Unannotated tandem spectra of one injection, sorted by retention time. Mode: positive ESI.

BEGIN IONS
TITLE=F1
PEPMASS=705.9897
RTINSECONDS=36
84.0779 101
173.0102 116
276.9665 104
315.8307 152
497.9915 92
602.0143 188
644.0062 999
645.0109 364
657.9673 95
705.9792 546
END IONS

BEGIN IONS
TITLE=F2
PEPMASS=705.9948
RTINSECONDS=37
143.0842 92
225.9975 111
414.9445 87
454.9796 89
582.0124 152
601.5283 89
622.0077 81
623.1129 73
644.0125 999
658.9661 76
END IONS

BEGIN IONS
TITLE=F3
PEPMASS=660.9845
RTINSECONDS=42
284.8915 542
374.8368 685
404.7991 856
458.7607 999
493.9052 799
509.7063 570
522.7985 570
561.9884 799
575.7377 685
626.8105 827
END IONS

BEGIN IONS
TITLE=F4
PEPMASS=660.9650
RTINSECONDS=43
264.9322 814
305.0422 926
410.8724 740
540.7969 814
542.1286 703
597.8057 740
608.3820 703
617.1570 814
640.0435 999
656.6260 703
END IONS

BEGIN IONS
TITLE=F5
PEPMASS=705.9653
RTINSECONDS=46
332.9556 67
371.9952 92
428.8316 92
537.9540 77
538.0128 74
602.0186 166
643.9464 131
644.0140 999
645.0062 151
675.4551 82
END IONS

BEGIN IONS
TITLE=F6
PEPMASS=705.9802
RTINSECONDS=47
80.9364 84
84.0782 80
84.9098 87
293.0858 75
582.0137 89
644.0107 999
645.0203 112
645.9943 98
647.6844 82
705.9742 198
END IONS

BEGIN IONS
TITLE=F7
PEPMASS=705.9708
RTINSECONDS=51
149.9456 49
524.2331 60
582.0154 67
602.0273 165
602.1129 65
622.0199 51
644.0145 999
645.0067 154
647.0540 60
705.9793 427
END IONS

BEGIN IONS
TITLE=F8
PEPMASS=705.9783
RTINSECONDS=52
80.9479 85
393.9732 52
461.9104 60
593.9528 57
602.0342 67
643.0747 48
643.5833 55
644.0120 999
665.9438 48
705.9808 389
END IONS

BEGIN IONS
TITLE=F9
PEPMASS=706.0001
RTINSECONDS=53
246.8999 52
283.9360 56
426.9862 79
455.9778 64
458.7164 60
477.1226 52
520.0011 52
643.8762 52
644.0131 999
645.0173 153
END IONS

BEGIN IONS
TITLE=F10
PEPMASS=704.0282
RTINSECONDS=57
80.9472 103
248.9757 59
254.9188 55
486.9186 59
545.1676 50
596.7568 59
612.3081 72
644.0103 999
648.8660 53
678.0059 53
END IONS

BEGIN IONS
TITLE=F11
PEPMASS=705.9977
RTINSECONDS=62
84.9583 88
185.0060 51
248.9291 56
470.3259 81
562.0146 60
602.0131 88
641.7819 49
644.0116 999
645.0234 235
685.9875 60
END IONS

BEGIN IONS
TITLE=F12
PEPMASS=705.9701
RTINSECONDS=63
233.1562 39
289.9990 37
512.8018 43
519.0304 48
528.8745 43
602.0281 88
624.8879 43
644.0110 999
645.0171 137
705.9745 334
END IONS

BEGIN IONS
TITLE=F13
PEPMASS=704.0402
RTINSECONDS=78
186.9622 63
268.9232 63
312.9362 86
462.8506 66
562.9059 69
602.0145 123
617.4581 80
644.0076 999
645.0127 94
645.0405 123
END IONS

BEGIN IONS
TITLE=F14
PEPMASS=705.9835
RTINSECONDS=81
246.9241 58
292.9346 74
313.9332 63
482.8463 79
485.8406 94
575.8495 74
602.0274 117
644.0126 999
645.0071 94
673.6933 91
END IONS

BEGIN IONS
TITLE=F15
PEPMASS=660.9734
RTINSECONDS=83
290.9736 293
356.9032 373
375.0735 360
400.8764 280
560.4030 346
570.7412 346
591.7763 306
611.9509 493
654.6918 333
660.9813 999
END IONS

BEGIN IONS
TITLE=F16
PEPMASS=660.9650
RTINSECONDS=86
319.8956 999
344.8144 815
377.8960 605
450.8341 526
457.5451 947
498.8584 657
511.7383 500
575.0392 579
616.0187 526
657.0460 473
END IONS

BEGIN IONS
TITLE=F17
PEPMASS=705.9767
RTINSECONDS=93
84.0822 128
263.9511 76
541.9962 67
602.0201 314
644.0064 999
644.9999 157
645.0311 128
646.0186 88
650.6851 79
705.9762 319
END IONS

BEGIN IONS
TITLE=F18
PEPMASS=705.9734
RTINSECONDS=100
195.9067 103
270.9132 90
314.7588 158
485.6972 90
582.0053 90
602.0182 279
631.1297 114
643.9309 114
644.0178 999
650.8754 90
END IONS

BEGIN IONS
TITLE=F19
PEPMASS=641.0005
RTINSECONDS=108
235.0108 413
332.9418 356
364.8107 390
368.9108 368
453.9854 528
465.9305 299
538.0013 368
602.0175 344
637.9888 390
640.9970 999
END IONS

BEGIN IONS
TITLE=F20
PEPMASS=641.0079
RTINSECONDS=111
291.9529 280
358.8307 232
518.0124 224
576.9169 256
582.0195 232
602.0155 464
610.6690 384
617.9587 280
622.0185 264
640.9994 999
END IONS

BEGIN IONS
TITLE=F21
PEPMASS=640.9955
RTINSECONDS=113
248.9747 389
287.9428 319
352.8909 319
361.0077 402
425.7945 333
453.9957 389
580.9168 430
584.0499 319
602.0137 999
640.9930 500
END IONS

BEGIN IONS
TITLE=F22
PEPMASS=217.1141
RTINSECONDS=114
83.0204 675
97.0992 756
134.9408 594
174.1880 702
176.9422 945
193.0029 486
194.9424 594
209.0668 594
211.9966 999
END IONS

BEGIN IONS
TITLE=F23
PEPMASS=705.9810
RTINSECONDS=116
183.9542 86
306.0304 92
432.7843 92
582.0204 89
602.0587 117
603.0234 188
643.9507 83
644.0126 999
645.0057 114
667.0005 166
END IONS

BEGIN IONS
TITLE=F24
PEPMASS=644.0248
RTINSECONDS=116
236.9333 278
273.1165 289
309.9553 278
354.9784 289
394.1680 289
470.7786 322
582.0223 278
602.0330 999
640.9975 843
641.5192 377
END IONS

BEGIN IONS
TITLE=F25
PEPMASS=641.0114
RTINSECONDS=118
285.9466 333
391.9745 583
447.9324 291
504.7625 319
504.8650 333
541.9529 597
541.9938 347
570.8029 305
582.0186 500
602.0149 999
END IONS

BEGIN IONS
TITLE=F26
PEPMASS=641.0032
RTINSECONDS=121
253.0416 592
276.8468 289
428.0095 394
451.7849 342
471.2066 302
553.9050 302
583.0204 302
600.9178 329
602.0203 934
640.9943 999
END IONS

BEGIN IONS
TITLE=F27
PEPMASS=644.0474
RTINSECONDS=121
150.0406 401
266.9280 197
270.8597 190
275.9514 204
458.9279 232
482.8825 204
600.1567 197
602.0259 500
609.6964 190
640.9994 999
END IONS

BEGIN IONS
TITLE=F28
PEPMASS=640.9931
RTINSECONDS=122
124.0924 493
338.8955 389
405.8110 363
480.8905 337
484.9436 337
520.9290 532
548.1836 441
572.7550 428
602.0243 999
622.0079 363
END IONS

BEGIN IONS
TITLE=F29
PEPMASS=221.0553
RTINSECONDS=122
108.0634 76
121.0968 79
129.0509 57
149.0205 70
159.0797 57
180.9651 65
185.0815 273
186.0880 281
217.0841 81
221.0581 999
END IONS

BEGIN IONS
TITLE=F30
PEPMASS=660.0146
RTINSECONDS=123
177.0530 490
221.0998 530
232.9931 653
245.9217 673
462.8495 571
463.8268 510
560.3635 775
586.4389 551
622.0403 999
650.0246 530
END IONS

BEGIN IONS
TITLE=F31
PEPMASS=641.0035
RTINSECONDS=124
125.9853 209
222.8667 189
251.9456 236
331.9186 203
475.2098 189
555.2245 209
595.2242 236
602.0366 466
639.0856 270
641.0052 999
END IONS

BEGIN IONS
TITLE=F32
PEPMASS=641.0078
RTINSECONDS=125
206.9737 139
221.9128 135
280.9809 102
288.0151 112
309.9636 112
372.8575 107
442.8456 102
539.9994 205
602.0239 539
641.0075 999
END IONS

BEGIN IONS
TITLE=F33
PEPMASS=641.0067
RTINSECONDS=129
254.9497 317
271.9398 234
338.0005 220
462.9664 220
542.2258 200
558.6942 214
564.7094 193
601.9676 158
602.0229 737
640.9996 999
END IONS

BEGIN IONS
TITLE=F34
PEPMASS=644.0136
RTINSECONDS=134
337.8639 45
348.1873 48
381.1983 54
525.0526 55
602.0174 64
603.0513 79
633.0122 54
641.0022 266
641.5120 58
644.0125 999
END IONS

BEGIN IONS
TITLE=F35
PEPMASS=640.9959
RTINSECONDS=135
247.9355 238
347.9430 363
435.9832 375
453.0794 250
502.9758 272
591.5375 340
594.7924 272
602.0271 874
603.9954 386
640.9980 999
END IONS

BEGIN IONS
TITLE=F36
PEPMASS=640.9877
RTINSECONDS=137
196.9192 257
404.9484 257
489.9521 293
555.9576 312
558.9312 348
562.0129 559
602.0153 999
603.0512 293
608.8021 266
640.9966 972
END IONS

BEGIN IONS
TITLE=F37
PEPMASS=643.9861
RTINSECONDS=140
292.9563 259
321.2120 305
522.8662 231
562.0116 333
600.1865 250
602.0170 731
602.0852 296
641.0115 999
641.4528 241
641.4883 333
END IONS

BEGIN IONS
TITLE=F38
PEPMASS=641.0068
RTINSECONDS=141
232.9159 500
267.9718 541
307.9941 728
312.9306 479
525.7894 479
559.0005 500
574.2275 541
579.0494 791
601.9708 583
602.0325 999
END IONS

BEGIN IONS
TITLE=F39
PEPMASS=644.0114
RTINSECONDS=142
329.9586 49
411.9914 58
538.0140 53
562.0120 85
602.0278 121
603.0361 70
640.9911 104
641.5005 63
641.5348 54
644.0109 999
END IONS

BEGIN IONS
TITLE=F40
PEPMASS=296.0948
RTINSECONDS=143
103.0353 57
168.0859 50
192.1615 64
196.0889 44
208.0391 51
219.0240 44
226.0533 50
237.0683 48
254.9125 114
296.0909 999
END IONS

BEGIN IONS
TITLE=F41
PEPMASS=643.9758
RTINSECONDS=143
164.9983 175
274.9294 238
341.2635 195
351.9614 251
354.8699 210
478.0102 189
543.9188 182
590.0035 217
602.0388 300
641.0098 999
END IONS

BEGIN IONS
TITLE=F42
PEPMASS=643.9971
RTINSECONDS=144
152.9777 289
187.9454 273
393.9783 289
395.9600 250
486.0405 187
510.9456 187
602.0107 663
603.0223 328
641.0054 999
641.5147 491
END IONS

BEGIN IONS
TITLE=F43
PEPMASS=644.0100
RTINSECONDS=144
170.9658 29
208.9882 37
213.0110 29
547.7433 32
601.9880 53
602.0250 94
620.9137 37
640.9992 229
641.5281 37
644.0098 999
END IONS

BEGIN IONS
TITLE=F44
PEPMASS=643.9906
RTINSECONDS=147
252.9277 207
376.9448 237
413.0746 207
450.8326 281
459.9718 237
602.0165 407
619.9507 215
622.9543 222
641.0012 999
642.0095 600
END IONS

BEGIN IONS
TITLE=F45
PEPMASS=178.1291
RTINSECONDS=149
91.0557 269
119.0471 999
132.1017 184
136.0889 215
150.0133 169
169.0087 254
172.9536 177
END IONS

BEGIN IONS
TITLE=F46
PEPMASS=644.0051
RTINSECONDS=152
212.9045 42
226.1582 43
325.3855 58
371.9965 45
496.4190 49
601.3908 42
602.0135 47
640.9990 190
641.0912 45
644.0115 999
END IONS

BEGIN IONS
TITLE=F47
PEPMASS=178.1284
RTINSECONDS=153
80.9933 426
91.0552 309
98.9867 543
119.0483 999
137.9566 309
138.9832 411
150.0145 426
150.8935 353
158.9582 456
161.0594 411
END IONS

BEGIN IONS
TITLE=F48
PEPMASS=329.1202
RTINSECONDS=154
182.0602 544
210.0530 347
210.0901 224
211.0922 205
238.0835 999
239.0968 253
256.0988 168
282.0780 343
310.1068 824
311.1064 209
END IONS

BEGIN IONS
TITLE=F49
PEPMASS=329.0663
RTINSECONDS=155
182.0602 304
210.0546 155
210.0928 426
238.0873 999
239.0904 214
282.0742 215
284.1273 235
310.1081 479
311.1102 79
329.0652 257
END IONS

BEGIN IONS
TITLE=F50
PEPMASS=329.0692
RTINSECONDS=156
182.0595 518
210.0538 551
210.0902 435
238.0873 999
239.0845 224
252.1555 153
282.0750 406
283.0801 137
310.1092 676
329.0670 332
END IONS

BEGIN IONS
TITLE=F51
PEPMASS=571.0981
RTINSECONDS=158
279.0912 49
293.0132 166
294.0167 29
295.0119 21
301.0727 999
302.0751 145
303.0694 50
END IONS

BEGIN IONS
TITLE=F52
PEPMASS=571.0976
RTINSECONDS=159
279.0918 51
293.0129 191
294.0152 21
301.0732 999
302.0764 167
303.0663 32
END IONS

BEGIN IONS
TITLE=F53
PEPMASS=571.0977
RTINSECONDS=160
293.0127 175
294.0134 20
295.0097 20
301.0732 999
302.0765 131
303.0728 47
END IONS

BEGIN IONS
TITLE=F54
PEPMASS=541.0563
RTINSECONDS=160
156.0114 397
157.0141 37
270.9911 25
271.0316 999
272.0330 113
273.0282 76
END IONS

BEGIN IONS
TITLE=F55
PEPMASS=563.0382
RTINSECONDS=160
156.0118 29
271.0360 109
279.0919 103
293.0141 999
294.0144 153
295.0122 87
311.0230 63
326.9850 42
344.9977 57
363.0135 52
END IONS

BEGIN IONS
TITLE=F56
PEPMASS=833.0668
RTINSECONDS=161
271.0301 39
279.0925 33
293.0136 999
294.0156 135
295.0117 71
311.0240 75
560.0389 24
563.0366 222
564.0406 46
565.0236 43
END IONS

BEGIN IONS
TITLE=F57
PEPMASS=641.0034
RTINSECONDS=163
226.9725 187
332.1947 168
359.2636 213
454.0009 187
460.9954 174
508.9636 168
535.3945 348
568.9321 193
602.0209 503
640.9976 999
END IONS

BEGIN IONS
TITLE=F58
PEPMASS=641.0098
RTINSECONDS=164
120.9750 278
248.9782 209
331.0013 209
435.9795 243
518.0034 321
538.0162 217
582.0253 217
602.0285 487
603.0202 252
641.0063 999
END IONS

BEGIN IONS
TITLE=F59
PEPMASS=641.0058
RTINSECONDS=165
229.0838 216
248.9592 233
284.9409 316
350.9040 250
418.9961 266
455.9925 225
542.0045 450
552.9525 250
602.0297 999
603.0258 558
END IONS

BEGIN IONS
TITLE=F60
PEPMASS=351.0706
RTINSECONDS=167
152.8875 57
173.0935 323
174.0987 75
183.1488 50
260.9608 50
302.9047 52
317.9111 52
329.7502 50
338.7611 50
351.0689 999
END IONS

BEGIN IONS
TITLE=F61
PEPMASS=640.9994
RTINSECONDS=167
162.0651 170
267.8235 176
278.0318 229
392.0527 163
407.7802 209
444.9320 248
456.0434 202
521.9761 261
545.8542 196
641.0067 999
END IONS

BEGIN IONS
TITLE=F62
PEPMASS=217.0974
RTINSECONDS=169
119.9780 524
132.9969 524
152.9500 824
173.0792 999
181.1212 674
190.1195 400
198.1813 449
END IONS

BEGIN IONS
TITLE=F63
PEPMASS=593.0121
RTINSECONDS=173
307.0023 999
308.0063 119
308.9988 362
310.0034 50
311.0024 22
325.0096 32
END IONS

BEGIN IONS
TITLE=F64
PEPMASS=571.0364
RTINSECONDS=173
108.0442 23
156.0111 559
157.0132 71
158.0066 21
285.0207 999
286.0241 137
287.0172 407
288.0220 39
END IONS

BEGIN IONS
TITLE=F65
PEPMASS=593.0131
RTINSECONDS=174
307.0022 999
308.0052 116
309.0001 326
309.9986 32
325.0128 32
END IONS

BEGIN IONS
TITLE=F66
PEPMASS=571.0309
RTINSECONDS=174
108.0443 21
130.0159 31
156.0111 553
157.0140 66
158.0094 22
285.0204 999
286.0237 141
287.0174 357
288.0191 36
END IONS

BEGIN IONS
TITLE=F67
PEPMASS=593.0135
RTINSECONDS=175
307.0024 999
308.0052 115
308.9991 338
310.0017 51
310.9959 20
325.0144 39
END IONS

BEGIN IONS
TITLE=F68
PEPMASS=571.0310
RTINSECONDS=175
108.0438 39
156.0116 675
157.0149 43
158.0071 40
285.0207 999
286.0222 120
287.0179 359
288.0192 37
END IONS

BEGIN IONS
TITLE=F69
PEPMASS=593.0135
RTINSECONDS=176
307.0024 999
308.0050 161
308.9991 391
310.0000 32
325.0136 45
END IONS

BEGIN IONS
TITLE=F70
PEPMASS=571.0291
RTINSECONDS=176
108.0434 37
130.0183 24
156.0116 565
157.0115 32
158.0087 33
285.0207 999
286.0234 135
287.0180 380
288.0191 43
END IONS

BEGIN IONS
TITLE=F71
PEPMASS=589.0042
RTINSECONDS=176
156.0113 24
285.0219 59
287.0193 29
307.0031 999
308.0068 100
309.0004 149
358.9934 21
376.9897 20
END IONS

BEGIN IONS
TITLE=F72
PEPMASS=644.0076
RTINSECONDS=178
266.1794 90
290.1339 93
291.9380 107
541.9864 83
545.0169 90
602.0253 119
641.0145 161
641.5104 197
642.0048 124
644.0098 999
END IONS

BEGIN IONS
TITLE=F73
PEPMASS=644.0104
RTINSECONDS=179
164.9011 42
247.9241 60
271.9262 44
507.0526 42
517.0204 54
563.2247 44
602.0281 80
603.0073 80
640.9998 337
644.0078 999
END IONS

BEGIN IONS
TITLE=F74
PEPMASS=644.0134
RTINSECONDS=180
282.9114 70
292.0569 67
457.8300 97
519.0784 70
602.0204 146
617.9565 82
637.9815 112
641.0023 255
642.0107 73
644.0065 999
END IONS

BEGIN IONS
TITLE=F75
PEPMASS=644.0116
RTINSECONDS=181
266.0122 69
286.9222 54
482.9397 54
552.2784 60
594.8748 63
602.0191 97
622.0352 89
641.0092 138
641.5115 75
644.0150 999
END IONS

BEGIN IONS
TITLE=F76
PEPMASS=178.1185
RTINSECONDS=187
91.0561 308
119.0500 999
120.0533 233
131.0837 168
132.9581 308
147.9904 308
150.9745 187
158.9534 308
END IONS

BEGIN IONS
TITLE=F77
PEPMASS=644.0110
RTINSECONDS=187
316.9568 110
353.9575 81
373.9548 93
424.9573 87
453.9916 84
471.8310 105
602.0280 139
603.0629 81
640.9973 363
644.0078 999
END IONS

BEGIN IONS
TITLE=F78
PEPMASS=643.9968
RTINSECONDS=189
234.9960 80
237.0752 71
309.9026 62
475.9886 64
596.8665 95
600.9593 113
602.0324 108
640.9998 217
642.0046 64
644.0052 999
END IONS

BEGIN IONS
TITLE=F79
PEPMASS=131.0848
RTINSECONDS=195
86.0968 350
87.0415 57
91.0553 59
99.0025 63
108.9096 49
113.0591 38
115.0554 142
122.0180 42
131.0863 999
END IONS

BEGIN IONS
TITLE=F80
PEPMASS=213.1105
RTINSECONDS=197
77.0057 85
83.0202 68
153.1021 73
155.9380 83
161.0189 98
172.1115 83
195.1288 71
196.1293 100
197.1189 73
213.1074 999
END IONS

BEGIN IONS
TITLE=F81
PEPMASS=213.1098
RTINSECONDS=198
83.0208 39
89.0584 60
143.9969 55
160.1178 80
168.9531 43
175.0549 53
182.9091 46
188.9942 44
195.1269 119
213.1105 999
END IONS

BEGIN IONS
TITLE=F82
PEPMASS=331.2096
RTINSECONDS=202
117.0574 44
117.9991 52
137.0944 44
162.9751 46
171.0111 42
223.1265 52
226.0846 41
288.8932 35
329.1959 135
331.2075 999
END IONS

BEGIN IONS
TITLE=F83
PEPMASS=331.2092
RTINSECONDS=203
150.9061 64
152.9990 50
191.9592 38
224.1198 47
242.1400 59
249.1023 59
267.1320 50
291.9439 44
329.1949 110
331.2101 999
END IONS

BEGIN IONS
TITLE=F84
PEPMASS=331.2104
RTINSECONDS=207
124.0811 39
141.0896 49
194.9475 39
217.1517 46
219.0164 66
239.1116 39
278.0034 46
329.1491 57
329.1905 174
331.2104 999
END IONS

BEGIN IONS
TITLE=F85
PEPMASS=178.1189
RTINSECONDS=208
102.1320 51
117.0975 110
119.0455 168
119.0820 56
126.9682 59
134.9814 83
141.0080 75
148.0838 75
160.1006 53
178.1221 999
END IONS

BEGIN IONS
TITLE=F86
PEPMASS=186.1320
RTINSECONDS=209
75.0248 177
84.9613 80
89.0411 92
127.0937 154
145.1052 191
163.1159 999
163.9267 92
180.1203 85
181.1239 397
181.9590 99
END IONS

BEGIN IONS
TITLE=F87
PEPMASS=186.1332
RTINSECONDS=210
75.0253 92
89.0370 83
93.0393 92
127.0917 83
163.1181 999
164.1209 127
169.0124 81
181.1296 104
181.9482 92
186.1297 92
END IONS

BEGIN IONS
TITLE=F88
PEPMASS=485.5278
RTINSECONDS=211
156.0787 203
173.0780 260
311.0803 472
312.0836 145
330.0568 148
367.0332 245
370.0218 248
385.0528 303
387.0534 182
485.5314 999
END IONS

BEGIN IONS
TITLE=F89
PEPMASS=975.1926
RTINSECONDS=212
311.0813 41
333.0607 96
355.0444 999
356.0478 124
357.0436 80
385.0490 30
659.1016 28
665.1235 144
666.1122 49
667.1112 28
END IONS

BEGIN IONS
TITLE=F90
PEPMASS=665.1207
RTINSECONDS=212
314.0569 88
333.0593 99
353.1955 112
355.0462 999
355.1675 112
355.2408 197
356.0457 213
512.5217 96
577.0803 91
645.1104 181
END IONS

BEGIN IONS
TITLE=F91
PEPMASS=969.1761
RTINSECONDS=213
311.0866 134
333.0637 187
349.0311 123
355.0445 543
367.0404 169
385.0487 517
659.1051 999
659.6004 114
660.1049 337
661.1062 134
END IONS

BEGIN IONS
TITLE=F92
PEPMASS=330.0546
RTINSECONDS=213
75.0491 87
127.0509 121
138.0035 82
154.0588 106
156.0153 194
195.9818 85
228.0456 75
311.0777 346
323.0013 70
330.0527 999
END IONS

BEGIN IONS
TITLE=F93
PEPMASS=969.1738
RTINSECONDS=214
310.0086 109
311.0817 100
333.0587 125
349.0346 93
355.0443 694
367.0412 146
370.0223 96
385.0501 287
659.1050 999
660.1119 289
END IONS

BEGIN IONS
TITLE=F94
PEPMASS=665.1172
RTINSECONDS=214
291.0989 93
311.0796 278
355.0456 999
356.0435 211
356.1697 115
357.2230 102
367.0463 93
385.0496 144
563.0142 109
602.0156 105
END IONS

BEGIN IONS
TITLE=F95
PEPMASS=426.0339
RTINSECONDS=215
109.0448 72
156.0116 360
158.0082 93
247.0526 83
248.0530 87
311.0141 262
329.0305 322
367.0388 76
385.0468 163
426.0310 999
END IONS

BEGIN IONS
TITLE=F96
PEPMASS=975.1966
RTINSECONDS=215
333.0626 103
355.0450 999
356.0517 105
357.0400 62
385.0518 28
665.1209 98
666.1201 48
682.1171 22
END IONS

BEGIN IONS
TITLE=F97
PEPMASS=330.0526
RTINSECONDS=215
156.0802 256
159.0495 141
188.8873 175
241.0780 137
245.0992 162
248.0552 149
307.2135 137
311.0861 341
317.9115 124
330.0534 999
END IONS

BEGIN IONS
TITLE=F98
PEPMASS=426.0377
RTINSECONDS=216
156.0130 382
156.0825 206
247.0544 440
311.0125 501
329.0242 366
385.0600 292
403.0120 138
403.0586 135
421.0215 135
426.0358 999
END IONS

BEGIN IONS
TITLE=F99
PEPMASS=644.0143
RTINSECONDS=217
129.0706 56
155.0367 48
221.1235 51
333.0617 280
334.0614 51
335.0717 50
602.0326 116
641.0111 143
641.4870 57
644.0098 999
END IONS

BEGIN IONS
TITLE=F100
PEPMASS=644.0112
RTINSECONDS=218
516.9989 117
522.7308 88
594.3582 85
600.8138 85
602.0333 129
640.4023 114
640.9980 315
641.2806 88
642.0035 114
644.0046 999
END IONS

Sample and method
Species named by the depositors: Homo sapiens
MS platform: maXis
Study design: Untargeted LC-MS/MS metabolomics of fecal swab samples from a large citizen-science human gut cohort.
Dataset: AmericanGut3K dataset
Keywords: Fecal
